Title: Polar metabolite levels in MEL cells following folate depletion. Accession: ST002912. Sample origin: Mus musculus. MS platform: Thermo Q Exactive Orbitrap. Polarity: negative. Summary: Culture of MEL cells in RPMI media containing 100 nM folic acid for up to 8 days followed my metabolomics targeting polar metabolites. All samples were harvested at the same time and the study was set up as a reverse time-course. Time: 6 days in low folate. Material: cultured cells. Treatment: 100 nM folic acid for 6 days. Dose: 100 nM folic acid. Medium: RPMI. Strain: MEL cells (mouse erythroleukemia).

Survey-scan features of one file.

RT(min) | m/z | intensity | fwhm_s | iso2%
12.54 | 90.972 | 4.9e5 | 16 | -
12.54 | 96.978 | 1.7e5 | 14 | -
12.54 | 264.976 | 1.2e5 | 16 | -
12.54 | 312.009 | 7.4e4 | 59 | -
12.54 | 322.046 | 7.4e4 | 14 | -
12.54 | 187.098 | 3.2e4 | 174 | -
12.54 | 185.112 | 2.5e4 | 9 | -
12.58 | 95.980 | 2.6e5 | 31 | -
12.58 | 319.032 | 7.2e4 | 16 | -
12.58 | 135.046 | 3.8e4 | 23 | -
12.58 | 185.083 | 3.1e4 | 41 | -
12.58 | 175.062 | 3.0e4 | 88 | -
12.58 | 235.171 | 2.6e4 | 19 | -
12.61 | 367.053 | 2.4e5 | 54 | -
12.61 | 198.955 | 1.4e5 | 355 | -
12.61 | 500.973 | 8.0e4 | 27 | -
12.61 | 278.999 | 6.9e4 | 59 | -
12.61 | 522.943 | 5.8e4 | 28 | -
12.61 | 260.967 | 5.5e4 | 21 | -
12.61 | 131.083 | 5.0e4 | 14 | -
12.61 | 288.950 | 4.8e4 | 72 | -
12.61 | 385.064 | 4.4e4 | 44 | -
12.61 | 148.034 | 3.9e4 | 136 | -
12.61 | 132.031 | 3.7e4 | 80 | -
12.61 | 151.052 | 3.6e4 | 270 | -
12.61 | 94.978 | 3.6e4 | 21 | -
12.61 | 154.088 | 3.3e4 | 160 | -
12.61 | 159.067 | 3.0e4 | 135 | -
12.61 | 72.993 | 2.7e4 | 41 | -
12.61 | 177.041 | 2.6e4 | 16 | -
12.65 | 154.999 | 6.6e4 | 51 | -
12.65 | 210.973 | 5.7e4 | 80 | -
12.65 | 174.948 | 4.2e4 | 62 | -
12.65 | 72.970 | 3.6e4 | 19 | -
12.65 | 402.274 | 2.8e4 | 24 | -
12.65 | 278.003 | 2.4e4 | 9 | -
12.69 | 189.005 | 9.2e4 | 16 | -
12.69 | 177.029 | 8.5e4 | 96 | -
12.69 | 173.046 | 2.5e4 | 21 | -
12.73 | 247.010 | 2.4e5 | 16 | -
12.73 | 410.928 | 5.5e4 | 25 | -
12.73 | 422.089 | 5.3e4 | 14 | -
12.73 | 276.933 | 5.0e4 | 197 | -
12.73 | 175.032 | 4.2e4 | 31 | -
12.73 | 233.155 | 3.0e4 | 178 | -
12.73 | 429.022 | 2.4e4 | 16 | -
12.73 | 227.093 | 2.3e4 | 14 | -
12.73 | 328.060 | 2.2e4 | 25 | -
12.77 | 87.009 | 2.3e5 | 126 | -
12.77 | 410.916 | 2.2e5 | 21 | 17
12.77 | 96.978 | 1.9e5 | 50 | -
12.77 | 78.959 | 8.5e4 | 16 | -
12.77 | 229.013 | 6.6e4 | 38 | -
12.77 | 134.048 | 5.5e4 | 19 | -
12.77 | 142.999 | 4.7e4 | 40 | -
12.77 | 228.932 | 4.0e4 | 29 | -
12.77 | 157.051 | 3.0e4 | 116 | -
12.77 | 244.906 | 2.8e4 | 25 | -
12.77 | 252.054 | 2.5e4 | 14 | -
12.77 | 170.083 | 2.5e4 | 35 | -
12.77 | 432.897 | 2.4e4 | 9 | -
12.77 | 234.984 | 2.3e4 | 26 | -
12.81 | 83.014 | 1.2e5 | 29 | -
12.81 | 354.962 | 1.0e5 | 19 | -
12.81 | 73.030 | 6.8e4 | 20 | -
12.81 | 175.033 | 4.9e4 | 28 | -
12.81 | 424.953 | 3.7e4 | 16 | -
12.81 | 242.962 | 3.3e4 | 211 | -
12.81 | 211.098 | 3.1e4 | 82 | -
12.81 | 432.910 | 2.2e4 | 16 | -
12.85 | 276.984 | 2.3e5 | 16 | -
12.85 | 154.966 | 1.1e5 | 14 | -
12.85 | 125.900 | 7.8e4 | 19 | -
12.85 | 275.987 | 5.5e4 | 14 | -
12.85 | 194.992 | 3.0e4 | 14 | -
12.85 | 297.884 | 2.3e4 | 9 | -
12.89 | 219.052 | 3.3e4 | 33 | -
12.89 | 159.114 | 2.8e4 | 20 | -
12.89 | 353.965 | 2.5e4 | 16 | -
12.93 | 338.050 | 1.1e5 | 16 | -
12.93 | 153.997 | 5.2e4 | 20 | -
12.93 | 326.189 | 3.1e4 | 186 | -
12.97 | 351.058 | 8.7e4 | 35 | -
12.97 | 326.044 | 6.0e4 | 12 | -
12.97 | 160.950 | 5.2e4 | 252 | -
12.97 | 253.003 | 4.4e4 | 37 | -
12.97 | 307.066 | 4.0e4 | 10 | -
12.97 | 336.900 | 3.9e4 | 144 | -
12.97 | 203.050 | 3.6e4 | 12 | -
12.97 | 207.013 | 3.1e4 | 96 | -
12.97 | 383.048 | 2.9e4 | 55 | -
12.97 | 348.026 | 2.9e4 | 9 | -
12.97 | 100.004 | 2.8e4 | 58 | -
13.01 | 356.977 | 7.1e4 | 55 | -
13.01 | 175.019 | 4.0e4 | 12 | -
13.01 | 273.474 | 3.7e4 | 17 | -
13.01 | 94.978 | 3.5e4 | 27 | -
13.01 | 141.020 | 2.6e4 | 72 | -
13.03 | 546.954 | 2.3e5 | 18 | -
13.03 | 524.985 | 2.3e5 | 16 | -
13.03 | 390.983 | 8.2e4 | 70 | -
13.03 | 134.048 | 5.8e4 | 12 | -
13.03 | 256.903 | 3.0e4 | 42 | -
13.03 | 568.937 | 2.7e4 | 12 | -
13.03 | 164.036 | 2.3e4 | 27 | -
13.06 | 191.011 | 5.6e4 | 21 | -
13.06 | 176.936 | 3.9e4 | 62 | -
13.06 | 94.978 | 3.5e4 | 28 | -
13.06 | 370.022 | 3.0e4 | 13 | -
13.06 | 261.989 | 3.0e4 | 15 | -
13.06 | 278.872 | 2.9e4 | 31 | -
13.06 | 260.489 | 2.5e4 | 19 | -
13.08 | 296.883 | 5.6e4 | 73 | -
13.08 | 601.012 | 4.5e4 | 13 | -
13.08 | 231.015 | 2.4e4 | 16 | -
13.08 | 323.030 | 2.3e4 | 13 | -
13.08 | 374.969 | 2.2e4 | 15 | -
13.11 | 78.959 | 1.5e5 | 16 | -
13.11 | 532.970 | 1.2e5 | 10 | -
13.11 | 581.914 | 6.2e4 | 15 | -
13.11 | 191.030 | 5.7e4 | 24 | -
13.11 | 289.011 | 5.6e4 | 15 | -
13.11 | 548.951 | 4.0e4 | 12 | -
13.11 | 561.493 | 3.2e4 | 13 | -
13.11 | 641.933 | 2.8e4 | 17 | -
13.11 | 603.976 | 2.7e4 | 15 | -
13.11 | 376.101 | 2.6e4 | 9 | -
13.11 | 179.057 | 2.5e4 | 129 | -
13.11 | 663.916 | 2.3e4 | 16 | -
13.13 | 442.019 | 4.5e5 | 16 | -
13.13 | 272.472 | 2.5e5 | 16 | -
13.13 | 559.933 | 1.7e5 | 15 | -
13.13 | 244.047 | 9.2e4 | 13 | -
13.13 | 125.900 | 5.7e4 | 9 | -
13.13 | 562.934 | 5.5e4 | 10 | -
13.13 | 544.456 | 5.4e4 | 15 | -
13.13 | 551.944 | 5.1e4 | 12 | -
13.13 | 277.057 | 5.1e4 | 15 | -
13.13 | 554.948 | 4.6e4 | 15 | -
13.13 | 603.895 | 2.7e4 | 16 | -
13.13 | 295.998 | 2.5e4 | 16 | -
13.16 | 565.937 | 1.9e5 | 16 | 20
13.16 | 362.052 | 1.3e5 | 15 | -
13.16 | 463.988 | 6.1e4 | 16 | 42
13.16 | 259.046 | 4.6e4 | 15 | -
13.16 | 136.965 | 4.5e4 | 12 | -
13.16 | 599.913 | 3.0e4 | 12 | -
13.16 | 85.013 | 2.8e4 | 48 | -
13.16 | 279.462 | 2.5e4 | 10 | -
13.18 | 220.505 | 6.9e4 | 16 | -
13.18 | 231.490 | 3.3e4 | 13 | -
13.18 | 533.970 | 3.3e4 | 9 | -
13.18 | 323.063 | 3.2e4 | 15 | -
13.21 | 116.983 | 4.9e5 | 9 | -
13.21 | 110.025 | 2.8e5 | 20 | -
13.21 | 105.020 | 2.3e5 | 38 | -
13.21 | 587.918 | 5.1e4 | 18 | -
13.21 | 72.970 | 3.1e4 | 105 | -
13.21 | 134.961 | 2.8e4 | 299 | -
13.23 | 174.017 | 3.1e5 | 118 | -
13.23 | 475.050 | 8.1e4 | 12 | -
13.23 | 125.900 | 5.0e4 | 12 | -
13.23 | 386.930 | 4.7e4 | 12 | -
13.23 | 158.994 | 4.4e4 | 24 | -
13.23 | 408.900 | 3.9e4 | 12 | -
13.26 | 361.043 | 9.4e4 | 15 | -
13.26 | 234.873 | 2.9e4 | 18 | -
13.28 | 136.965 | 1.8e5 | 8 | -
13.28 | 134.048 | 5.1e4 | 14 | -
13.28 | 145.051 | 4.0e4 | 168 | -
13.31 | 95.980 | 2.3e5 | 49 | -
13.31 | 240.871 | 5.0e4 | 17 | -
13.33 | 259.468 | 4.5e4 | 17 | -
13.33 | 237.872 | 3.8e4 | 18 | -
13.33 | 238.871 | 3.4e4 | 21 | -
13.36 | 497.974 | 5.1e4 | 15 | -
13.38 | 312.998 | 4.3e4 | 11 | -
13.38 | 519.943 | 3.3e4 | 15 | -
13.41 | 136.965 | 2.9e5 | 9 | -
13.41 | 336.879 | 4.7e4 | 14 | -
13.41 | 272.884 | 4.3e4 | 48 | -
13.41 | 314.909 | 3.8e4 | 12 | -
13.43 | 125.901 | 5.6e4 | 12 | -
13.46 | 142.999 | 9.6e4 | 20 | -
13.46 | 205.000 | 2.6e4 | 15 | -
13.48 | 158.945 | 2.2e4 | 66 | -
13.51 | 134.048 | 5.7e4 | 28 | -
13.51 | 168.013 | 3.5e4 | 272 | -
13.53 | 90.972 | 4.0e5 | 13 | -
13.53 | 125.900 | 6.3e4 | 12 | -
13.53 | 377.501 | 4.1e4 | 32 | -
13.53 | 262.909 | 2.5e4 | 57 | -
13.56 | 188.940 | 1.0e5 | 63 | -
13.56 | 366.516 | 2.9e4 | 21 | -
13.58 | 226.997 | 1.0e5 | 64 | -
13.58 | 170.998 | 5.6e4 | 182 | -
13.58 | 238.021 | 4.5e4 | 57 | -
13.61 | 94.993 | 2.4e5 | 100 | -
13.61 | 347.027 | 1.1e5 | 24 | -
13.61 | 208.935 | 6.1e4 | 171 | -
